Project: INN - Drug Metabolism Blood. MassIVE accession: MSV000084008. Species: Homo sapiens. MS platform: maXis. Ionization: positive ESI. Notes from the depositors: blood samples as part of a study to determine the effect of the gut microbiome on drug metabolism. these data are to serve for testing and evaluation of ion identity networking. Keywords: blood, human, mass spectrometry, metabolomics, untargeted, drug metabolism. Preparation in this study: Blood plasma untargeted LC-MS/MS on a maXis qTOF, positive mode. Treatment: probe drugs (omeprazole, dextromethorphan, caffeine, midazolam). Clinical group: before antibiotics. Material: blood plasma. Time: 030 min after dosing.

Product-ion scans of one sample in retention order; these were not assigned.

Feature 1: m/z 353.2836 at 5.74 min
**MAJOR, over 10%** 87.0791 / 134.8295 / 213.2040 / 265.1420 / 293.2830 / 295.0881 / 311.0828 / 313.2937 / 328.8571 / 331.3031 / 349.2850 / 351.2819

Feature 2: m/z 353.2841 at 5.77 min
**MAJOR, over 10%** 331.3005 / 353.2838
**MINOR, up to 10%** 89.0596 / 101.0438 / 101.0812 / 125.0114 / 125.0822 / 167.0929 / 195.1438 / 235.1571 / 245.2303 / 295.2750 / 303.2675 / 310.1995 / 313.2276 / 313.2899 / 316.0955 / 351.0668 / 351.2881

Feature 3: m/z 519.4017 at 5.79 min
**MAJOR, over 10%** 239.1630 / 240.1651 / 303.2326 / 519.4032
**MINOR, up to 10%** 517.3868

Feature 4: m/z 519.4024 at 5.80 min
**MAJOR, over 10%** 239.1631 / 240.1656 / 303.2307 / 519.3981
**MINOR, up to 10%** 111.1197 / 112.9213 / 129.0592 / 153.1099 / 189.1281 / 237.1852 / 239.0876 / 239.1256 / 243.2179 / 337.1624 / 340.1423 / 353.1180 / 431.1305 / 473.1099 / 500.0452 / 505.4193 / 517.3793 / 517.4310

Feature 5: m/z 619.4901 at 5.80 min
**MAJOR, over 10%** 337.2345 / 617.4758 / 619.4867
**MINOR, up to 10%** 339.2510 / 540.0033

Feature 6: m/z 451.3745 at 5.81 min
**MAJOR, over 10%** 135.0384 / 161.1305 / 169.1046 / 179.0305 / 228.9995 / 237.0688 / 253.1505 / 271.2513 / 336.0743 / 381.7955 / 391.2488 / 406.2675 / 406.3840 / 417.3698 / 421.4398 / 433.1719 / 433.4010 / 435.4167 / 448.3410 / 449.3620

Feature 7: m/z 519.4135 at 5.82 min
**MAJOR, over 10%** 123.0450 / 140.0713 / 177.0862 / 185.0173 / 239.1591 / 263.1339 / 263.2257 / 285.8206 / 287.2518 / 303.2439 / 309.0900 / 381.3041 / 476.4139 / 485.3994 / 491.1336 / 517.3422 / 517.4155 / 517.5126
**MINOR, up to 10%** 163.1096 / 192.1493 / 275.1594 / 305.2296

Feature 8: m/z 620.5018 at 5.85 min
**MAJOR, over 10%** 337.2313 / 339.2523 / 413.9757 / 475.9904 / 477.9884 / 540.0044 / 558.0125 / 617.4745 / 618.4777
**MINOR, up to 10%** 210.9189 / 227.9234 / 289.9505 / 338.2388 / 373.9698 / 393.9633 / 455.9883

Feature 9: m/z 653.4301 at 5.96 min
**MAJOR, over 10%** 102.0619 / 281.2516 / 361.2356 / 371.1750 / 375.1866 / 389.1849 / 391.1989 / 393.1942 / 394.2660 / 621.4505 / 653.4250
**MINOR, up to 10%** 165.1661 / 193.0787 / 201.0486 / 230.0527 / 233.0479 / 245.2189 / 324.9288 / 355.1556 / 373.1843 / 392.1898 / 615.4534

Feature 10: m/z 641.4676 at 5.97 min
**MAJOR, over 10%** 325.2070 / 359.2161 / 361.2295 / 463.3454 / 641.4720
**MINOR, up to 10%** 245.1387 / 279.2254 / 299.1189 / 303.8219 / 330.7278 / 343.2198 / 343.7747 / 410.9056 / 416.7429 / 466.8462 / 473.8512 / 527.3621 / 580.8958 / 607.5633 / 617.3846 / 639.4420 / 639.5314

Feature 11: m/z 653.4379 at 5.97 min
**MAJOR, over 10%** 172.9874 / 197.0391 / 210.8105 / 248.0439 / 255.0890 / 256.8192 / 325.1626 / 326.9970 / 335.2184 / 371.1678 / 373.1880 / 374.1970 / 391.1985 / 392.2045 / 393.1924 / 579.4952 / 592.4147 / 649.9454 / 650.4155 / 650.6619 / 651.3672 / 651.4567

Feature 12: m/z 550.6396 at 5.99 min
**MAJOR, over 10%** 121.1037 / 143.1138 / 211.0907 / 270.1420 / 272.2601 / 279.2296 / 302.8003 / 326.1304 / 348.3385 / 361.3175 / 449.7816 / 471.4287 / 487.3009 / 511.2991 / 515.3398 / 516.4643 / 533.4507 / 535.4559 / 548.3731 / 548.4319 / 548.5998 / 548.6771

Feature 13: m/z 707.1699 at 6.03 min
**MAJOR, over 10%** 707.1727
**MINOR, up to 10%** 207.1237 / 221.8707 / 225.0416 / 255.0491 / 299.0612 / 299.0904 / 344.0257 / 357.0706 / 363.1617 / 365.8082 / 371.1047 / 372.1025 / 373.0996 / 447.1181 / 513.3802 / 561.9938 / 590.3929 / 650.5617 / 664.1539 / 687.9770 / 697.4837

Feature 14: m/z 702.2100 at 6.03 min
**MAJOR, over 10%** 223.0672 / 224.0584 / 225.0362 / 281.0486 / 285.0109 / 286.0063 / 297.0845 / 299.0588 / 355.0704 / 356.0748 / 357.0670 / 358.0687 / 359.0339 / 371.1001 / 372.1113 / 429.0848 / 430.0904 / 431.0863 / 445.1210 / 446.1161 / 447.1293 / 663.4510

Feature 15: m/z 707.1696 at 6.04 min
**MAJOR, over 10%** 707.1673
**MINOR, up to 10%** 223.0566 / 224.0663 / 225.0652 / 269.3003 / 282.0547 / 297.0839 / 298.0769 / 326.9247 / 355.0705 / 356.0696 / 357.0739 / 359.0702 / 371.1033 / 372.1024 / 373.0989 / 374.1024 / 431.0836 / 446.1336 / 447.1268 / 448.1221 / 704.4578

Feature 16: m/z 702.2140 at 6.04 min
**MAJOR, over 10%** 223.0615 / 224.0652 / 266.9961 / 281.0489 / 285.0069 / 297.0804 / 299.0625 / 341.0168 / 355.0674 / 356.0698 / 357.0721 / 358.0736 / 359.0312 / 361.0279 / 371.1021 / 372.1005 / 373.0976 / 429.0903 / 430.0924 / 445.1211 / 446.1197 / 663.4675

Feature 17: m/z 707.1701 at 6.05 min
**MAJOR, over 10%** 707.1681
**MINOR, up to 10%** 193.0468 / 223.0611 / 225.0573 / 297.0839 / 299.0586 / 301.0587 / 303.0652 / 355.0712 / 356.0684 / 357.0707 / 358.0668 / 371.1010 / 372.1049 / 373.1009 / 375.1056 / 430.0917 / 432.1014 / 445.1247 / 446.1177 / 447.1193 / 693.3796

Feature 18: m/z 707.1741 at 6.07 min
**MAJOR, over 10%** 707.1656
**MINOR, up to 10%** 93.9338 / 107.9669 / 224.0686 / 238.9185 / 268.9944 / 299.0811 / 320.9688 / 359.0670 / 360.9351 / 371.1138 / 372.1176 / 373.0989 / 417.1979 / 431.0904 / 446.1288 / 447.1139 / 555.1206 / 555.2778 / 624.7955 / 641.4794 / 703.4487

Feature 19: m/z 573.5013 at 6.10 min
**MAJOR, over 10%** 405.3377 / 571.4329 / 573.4963
**MINOR, up to 10%** 82.9483 / 115.9665 / 151.1502 / 165.1336 / 207.1777 / 282.8417 / 313.3086 / 349.8355 / 356.1420 / 357.7978 / 426.3805 / 427.6839 / 457.3367 / 494.8524 / 499.3191 / 503.0509 / 526.7561 / 559.5127 / 571.3827

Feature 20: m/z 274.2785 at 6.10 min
**MAJOR, over 10%** 102.0920 / 156.9925 / 256.2569 / 256.8930 / 272.2097

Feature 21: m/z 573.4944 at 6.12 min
**MAJOR, over 10%** 263.2482 / 287.2262 / 571.4017 / 573.5020
**MINOR, up to 10%** 143.0148 / 227.0507 / 253.1044 / 260.8104 / 282.2792 / 327.9828 / 416.2852 / 429.9432 / 435.3886 / 458.1566 / 458.1982 / 459.5417 / 501.1747 / 523.4583 / 539.4589 / 557.3820 / 559.3194 / 560.4874

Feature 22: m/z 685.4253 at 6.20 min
**MAJOR, over 10%** 355.2020 / 469.7194 / 608.5708 / 626.4149 / 672.6707 / 683.3088 / 685.4330
**MINOR, up to 10%** 204.9393 / 206.8994 / 244.8539 / 301.0674 / 325.0074 / 400.2080 / 432.8649 / 458.6878 / 462.6913 / 571.4350 / 636.9704 / 665.4727 / 673.8290 / 681.5193 / 681.6287

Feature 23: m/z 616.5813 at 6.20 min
**MAJOR, over 10%** 175.0633 / 191.9617 / 200.2226 / 215.1858 / 230.9233 / 248.9825 / 269.8243 / 270.8973 / 288.9379 / 297.0619 / 339.2236 / 350.7923 / 447.0311 / 483.7895 / 499.3752 / 540.0204 / 558.0229 / 560.5587 / 561.5143 / 616.5854
**MINOR, up to 10%** 268.9228 / 291.9368

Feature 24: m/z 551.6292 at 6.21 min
**MAJOR, over 10%** 135.1158 / 150.1374 / 177.0871 / 255.9369 / 282.2774 / 389.8834 / 454.7857 / 515.4634 / 548.4401 / 551.6324
**MINOR, up to 10%** 184.8868 / 192.0246 / 296.2531 / 298.8535 / 353.2338 / 394.0037 / 413.2062 / 436.1891 / 454.8688 / 513.1947 / 549.0247 / 549.7416

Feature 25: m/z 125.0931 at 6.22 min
**MAJOR, over 10%** 83.0615 / 118.0069 / 125.0923

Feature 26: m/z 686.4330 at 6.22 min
**MAJOR, over 10%** 158.9510 / 204.0721 / 216.0966 / 248.8604 / 289.1346 / 342.7689 / 345.7748 / 371.1815 / 372.0562 / 391.1913 / 460.1334 / 460.6902 / 483.1732 / 496.1862 / 543.4159 / 566.4139 / 629.5789 / 648.4826 / 683.4186 / 683.4861 / 684.3473 / 686.4330

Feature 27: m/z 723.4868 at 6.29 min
**MAJOR, over 10%** 663.4454 / 685.4381 / 686.4359
**MINOR, up to 10%** 495.2625 / 664.4473 / 687.4455

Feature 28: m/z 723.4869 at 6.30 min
**MAJOR, over 10%** 663.4516 / 685.4366 / 686.4396
**MINOR, up to 10%** 495.2605 / 551.3235 / 607.3914 / 664.4733 / 687.4460

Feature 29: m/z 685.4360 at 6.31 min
**MAJOR, over 10%** 685.4360
**MINOR, up to 10%** 685.2475 / 685.3112 / 685.5193

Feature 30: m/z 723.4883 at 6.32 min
**MAJOR, over 10%** 663.4525 / 685.4363 / 686.4374
**MINOR, up to 10%** 495.2659 / 551.3291 / 607.3898 / 608.3940 / 664.4576 / 687.4377

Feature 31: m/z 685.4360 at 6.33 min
**MAJOR, over 10%** 685.4369

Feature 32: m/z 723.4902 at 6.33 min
**MAJOR, over 10%** 607.3920 / 663.4539 / 685.4360 / 686.4359
**MINOR, up to 10%** 439.2015 / 495.2672 / 496.2669 / 551.3252 / 608.3962 / 664.4563 / 687.4438

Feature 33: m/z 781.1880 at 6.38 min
**MAJOR, over 10%** 281.0483 / 356.0710 / 357.0667 / 361.0258 / 372.1035 / 373.1028 / 663.4526 / 781.1893
**MINOR, up to 10%** 116.1097 / 118.0845 / 225.0431 / 283.0480 / 300.0555 / 301.0787 / 358.0590 / 360.0331 / 371.1069 / 445.1192 / 446.1319 / 448.1219 / 505.1033 / 663.3721

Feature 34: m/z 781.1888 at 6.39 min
**MAJOR, over 10%** 124.0867 / 355.0677 / 357.0701 / 371.1011 / 373.1032 / 781.1885
**MINOR, up to 10%** 207.0311 / 223.0630 / 281.0525 / 283.0448 / 285.0094 / 299.0579 / 356.0797 / 358.0746 / 359.0718 / 362.0187 / 372.1007 / 445.1196 / 447.1161 / 449.1320 / 520.1493 / 663.4515

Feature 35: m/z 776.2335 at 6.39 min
**MAJOR, over 10%** 149.0434 / 223.0647 / 268.9854 / 281.0516 / 297.0801 / 299.0609 / 301.0584 / 341.0162 / 355.0696 / 356.0692 / 357.0708 / 359.0240 / 360.0235 / 371.1015 / 372.0945 / 373.0999 / 429.0880 / 430.0946 / 445.1179 / 446.1175 / 503.1036 / 519.1501

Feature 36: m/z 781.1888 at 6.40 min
**MAJOR, over 10%** 223.0641 / 371.1000 / 781.1891
**MINOR, up to 10%** 116.1079 / 225.0575 / 266.9992 / 299.0612 / 355.0630 / 356.0732 / 357.0707 / 372.1070 / 373.1021 / 374.0994 / 429.0878 / 430.0851 / 431.0892 / 445.1226 / 446.1198 / 448.1121 / 505.1120 / 520.1479 / 663.4559

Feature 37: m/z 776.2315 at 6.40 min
**MAJOR, over 10%** 167.0533 / 223.0621 / 225.0448 / 281.0539 / 297.0855 / 299.0587 / 300.0577 / 355.0700 / 356.0717 / 357.0654 / 359.0244 / 371.1020 / 372.1030 / 373.0922 / 429.0875 / 445.1201 / 446.1230 / 503.1044 / 504.1134 / 505.1042 / 776.2345
**MINOR, up to 10%** 430.0954

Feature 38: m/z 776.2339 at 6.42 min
**MAJOR, over 10%** 223.0639 / 266.9997 / 281.0520 / 285.0140 / 297.0816 / 299.0616 / 341.0188 / 355.0702 / 356.0702 / 357.0697 / 359.0237 / 360.0306 / 371.1024 / 372.1029 / 373.1039 / 429.0892 / 445.1227 / 446.1212 / 447.1141 / 503.1101 / 505.1027 / 519.1424

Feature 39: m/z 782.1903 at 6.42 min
**MAJOR, over 10%** 357.0673 / 373.0970 / 782.1875
**MINOR, up to 10%** 124.0847 / 150.0446 / 223.0638 / 224.0660 / 291.1556 / 326.9745 / 341.0199 / 355.0672 / 356.0658 / 358.0681 / 360.1280 / 370.9285 / 371.0959 / 372.1037 / 445.1293 / 505.1095 / 663.4500 / 670.5618 / 674.7429

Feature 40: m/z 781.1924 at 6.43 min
**MAJOR, over 10%** 281.0540 / 299.0610 / 355.0696 / 356.0748 / 357.0687 / 371.1007 / 373.1004 / 781.1832
**MINOR, up to 10%** 285.0068 / 298.0778 / 341.0115 / 358.0919 / 359.0317 / 374.1006 / 431.0823 / 445.1233 / 446.1296 / 447.1284 / 448.1215 / 495.3131 / 663.4702 / 779.5479

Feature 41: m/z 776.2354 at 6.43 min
**MAJOR, over 10%** 223.0610 / 254.1042 / 281.0501 / 297.0807 / 299.0567 / 300.0621 / 341.0138 / 355.0696 / 356.0769 / 359.0268 / 360.0278 / 371.1018 / 372.1021 / 373.0931 / 374.1031 / 429.0785 / 445.1235 / 447.1274 / 503.1172 / 504.0997 / 541.4008 / 741.1899

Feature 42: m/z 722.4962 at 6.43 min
**MAJOR, over 10%** 495.2657 / 551.3270 / 607.3942 / 663.4562 / 685.4381 / 686.4418
**MINOR, up to 10%** 439.2073 / 608.3962 / 664.4638

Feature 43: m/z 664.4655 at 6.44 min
**MAJOR, over 10%** 327.0756 / 383.1391 / 439.2007 / 440.2191 / 495.2671 / 496.2737 / 497.2791 / 551.3284 / 552.3359 / 607.3900 / 608.3976 / 609.4124
**MINOR, up to 10%** 221.0022 / 244.1755 / 311.1452 / 366.9180 / 383.2414 / 410.7591 / 437.1956 / 458.1041 / 544.9884 / 608.4470

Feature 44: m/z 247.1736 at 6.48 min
**MAJOR, over 10%** 124.0868
**MINOR, up to 10%** 80.9416 / 125.0896 / 137.9567 / 149.0903 / 163.9676 / 207.1268

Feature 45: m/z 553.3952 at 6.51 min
**MAJOR, over 10%** 298.3474 / 313.1731 / 550.6267 / 551.6321 / 553.3915
**MINOR, up to 10%** 107.9708 / 177.1128 / 181.0846 / 254.2560 / 257.0448 / 309.1468 / 413.8218 / 449.1581 / 492.3364 / 517.3308 / 519.2836 / 535.3369

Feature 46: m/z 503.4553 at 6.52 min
**MAJOR, over 10%** 145.0028 / 189.0491 / 262.0276 / 283.0584 / 501.3721 / 503.4564
**MINOR, up to 10%** 148.0813 / 165.9262 / 189.0244 / 228.9979 / 246.1145 / 302.8104 / 336.9902 / 338.1509 / 339.2241 / 344.9468 / 348.3278 / 418.8089 / 432.9787 / 482.3614 / 483.4079 / 501.4656

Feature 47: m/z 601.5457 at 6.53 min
**MAJOR, over 10%** 80.9482 / 178.9958 / 193.0905 / 213.0060 / 238.9515 / 250.1259 / 262.1837 / 296.8658 / 418.1125 / 432.7746 / 448.3540 / 467.4294 / 528.2278 / 537.4831 / 557.4971 / 558.9590 / 565.2139 / 597.6323 / 598.4272 / 598.9521 / 599.4418 / 599.4879

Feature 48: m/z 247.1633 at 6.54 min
**MAJOR, over 10%** 80.9499 / 124.0880 / 125.0914 / 247.1665
**MINOR, up to 10%** 123.0622 / 125.9749 / 164.9673 / 206.8629

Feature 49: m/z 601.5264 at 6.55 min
**MAJOR, over 10%** 200.9952 / 205.0985 / 483.3229 / 601.5229
**MINOR, up to 10%** 80.9478 / 128.1049 / 180.0286 / 200.8943 / 208.8899 / 240.9183 / 298.9813 / 360.7398 / 378.1922 / 419.3089 / 486.0312 / 488.1599 / 539.3666 / 551.1371 / 554.8492 / 564.5023 / 565.3541 / 569.4557

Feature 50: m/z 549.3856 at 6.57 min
**MAJOR, over 10%** 125.1340 / 253.9931 / 256.8195 / 257.9389 / 296.2911 / 296.3284 / 302.0244 / 322.1972 / 414.3398 / 428.6665 / 431.3461 / 450.3490 / 462.1245 / 485.2536 / 487.2978 / 489.4106 / 533.4894 / 546.2562 / 546.4642 / 547.3837 / 547.4367 / 549.3904

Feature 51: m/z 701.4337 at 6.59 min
**MAJOR, over 10%** 223.0631 / 355.0769 / 399.8489 / 415.3175 / 430.8817 / 448.8009 / 685.5496 / 701.4279
**MINOR, up to 10%** 251.0486 / 268.8143 / 335.8699 / 356.0735 / 441.3883 / 445.1280 / 480.3560 / 490.7669 / 499.4543 / 634.7811 / 652.9257 / 658.9620 / 663.4581 / 677.9910

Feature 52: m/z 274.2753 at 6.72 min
**MAJOR, over 10%** 107.9686 / 159.0003 / 167.9967 / 254.2467 / 256.2634 / 269.8820

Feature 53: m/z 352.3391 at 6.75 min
**MAJOR, over 10%** 75.0283 / 87.0628 / 329.3250 / 330.3286 / 352.3391
**MINOR, up to 10%** 90.9792 / 99.0664 / 101.0788 / 115.0939 / 127.0973 / 133.1062 / 145.1002 / 147.1208 / 148.1232 / 157.1392 / 161.1347 / 182.2025 / 189.1628 / 220.2106 / 259.2390 / 311.3143 / 347.3295

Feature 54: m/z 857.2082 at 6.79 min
**MAJOR, over 10%** 855.2047 / 857.2034
**MINOR, up to 10%** 226.0526 / 357.0651 / 371.1021 / 373.1071 / 448.1257

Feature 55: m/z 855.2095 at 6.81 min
**MAJOR, over 10%** 355.0710 / 357.0675 / 371.0987 / 372.0970 / 373.0956 / 445.1234 / 855.2064
**MINOR, up to 10%** 223.0619 / 225.0551 / 281.0541 / 282.0483 / 299.0594 / 341.0251 / 356.0677 / 358.0713 / 359.0295 / 374.0959 / 429.0941 / 430.0887 / 431.0886 / 446.1203 / 447.1166

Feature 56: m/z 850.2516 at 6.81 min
**MAJOR, over 10%** 223.0605 / 224.0646 / 239.0970 / 281.0482 / 285.0137 / 297.0830 / 299.0629 / 301.0579 / 341.0120 / 355.0716 / 356.0701 / 357.0667 / 359.0272 / 371.1026 / 372.0947 / 373.1008 / 374.0954 / 429.0860 / 445.1193 / 447.1146 / 503.1097 / 850.2517

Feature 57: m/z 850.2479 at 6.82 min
**MAJOR, over 10%** 223.0638 / 266.9993 / 281.0526 / 285.0116 / 297.0910 / 299.0583 / 341.0187 / 355.0679 / 356.0730 / 357.0637 / 371.1018 / 372.0994 / 373.0965 / 429.0878 / 430.0892 / 445.1187 / 446.1207 / 447.1185 / 519.1460
**MINOR, up to 10%** 239.0922 / 300.0652 / 520.1335

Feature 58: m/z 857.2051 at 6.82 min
**MAJOR, over 10%** 855.2050 / 857.2042
**MINOR, up to 10%** 356.0669 / 371.0945

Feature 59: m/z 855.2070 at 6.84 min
**MAJOR, over 10%** 355.0696 / 356.0706 / 357.0659 / 371.1056 / 372.0972 / 373.0990 / 429.0976 / 447.1177 / 855.2076
**MINOR, up to 10%** 223.0639 / 224.0584 / 300.0598 / 360.0356 / 361.0304 / 369.9385 / 374.1069 / 418.0428 / 430.0952 / 431.0861 / 446.1177 / 505.1037 / 851.5310

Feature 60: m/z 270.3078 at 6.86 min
**MAJOR, over 10%** 83.0878 / 109.1041 / 130.9999 / 163.1512 / 186.2207 / 254.2528
